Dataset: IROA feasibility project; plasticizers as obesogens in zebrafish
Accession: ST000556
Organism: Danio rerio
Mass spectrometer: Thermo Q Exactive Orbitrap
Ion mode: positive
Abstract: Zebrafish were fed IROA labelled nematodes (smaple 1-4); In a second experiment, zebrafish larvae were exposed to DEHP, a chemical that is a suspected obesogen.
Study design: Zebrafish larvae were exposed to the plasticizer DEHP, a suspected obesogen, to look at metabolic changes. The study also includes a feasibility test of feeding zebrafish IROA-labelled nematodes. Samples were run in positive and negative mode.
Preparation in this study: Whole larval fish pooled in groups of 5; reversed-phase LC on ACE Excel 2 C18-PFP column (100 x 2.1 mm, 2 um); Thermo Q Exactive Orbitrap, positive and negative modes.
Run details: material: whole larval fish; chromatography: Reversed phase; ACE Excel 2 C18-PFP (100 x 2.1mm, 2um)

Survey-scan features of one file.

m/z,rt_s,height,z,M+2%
124.087,1021,7.8e6,1,-
96.068,1021,1.7e6,1,-
136.086,1021,7.9e5,1,-
97.076,1021,5.6e5,1,-
192.101,1021,5.5e5,1,-
123.055,1021,4.8e5,1,-
122.071,1021,1.6e6,-,-
98.071,1021,1.1e6,-,-
148.087,1021,7.9e5,-,-
109.076,1021,6.0e5,1,-
74.060,1021,3.7e5,-,-
72.044,1022,4.2e5,-,-
95.060,1022,2.1e6,-,-
99.055,1022,1.5e7,1,-
125.071,1022,6.4e6,1,-
121.063,1022,2.1e6,1,-
166.097,1022,1.0e6,-,-
105.044,1022,9.0e5,1,-
110.047,1022,8.5e5,-,-
126.078,1022,6.8e5,-,-
165.089,1022,3.8e5,-,-
163.098,1022,1.7e6,1,-
138.066,1022,1.3e6,1,-
96.056,1022,1.0e6,1,-
151.074,1022,8.1e5,-,-
110.071,1022,4.7e5,1,-
96.055,1023,1.0e6,-,-
197.103,1023,1.1e6,-,-
229.131,1023,6.8e5,1,-
206.116,1023,6.6e5,1,-
111.079,1023,6.0e5,-,-
220.119,1023,5.7e5,1,-
81.045,1024,2.6e7,1,-
174.090,1024,1.6e7,1,-
111.055,1024,7.4e5,-,-
106.052,1024,4.1e5,-,-
107.060,1024,1.9e7,-,-
126.066,1024,4.7e6,-,-
108.068,1025,5.0e7,1,-
179.092,1025,1.5e7,1,-
167.092,1025,9.9e6,1,-
153.089,1025,3.0e6,1,-
149.095,1025,1.2e6,1,-
188.106,1025,8.2e5,-,-
137.082,1025,5.9e5,1,-
125.082,1025,5.7e5,-,-
133.063,1025,1.2e7,1,-
84.056,1025,6.6e6,1,-
147.079,1025,2.4e6,-,-
112.063,1025,5.5e6,1,-
92.037,1025,2.8e6,-,-
243.135,1025,6.6e5,-,-
190.108,1025,6.0e5,1,-
203.111,1025,5.4e5,-,-
98.047,1026,3.5e6,-,-
176.105,1027,1.8e7,1,-
202.108,1027,5.5e6,-,-
79.029,1028,1.8e6,1,5
122.059,1028,5.0e5,-,-
82.052,1029,2.8e6,-,-
161.082,1029,4.0e7,1,-
149.082,1029,3.3e7,1,-
136.082,1029,3.7e6,-,-
134.071,1029,1.7e6,-,-
132.055,1029,9.5e5,-,-
162.079,1029,5.2e5,-,-
150.079,1029,4.6e5,-,-
123.079,1030,2.4e7,1,-
135.079,1031,5.0e7,-,-
136.076,1031,5.4e5,-,-
94.052,1033,1.6e7,1,-
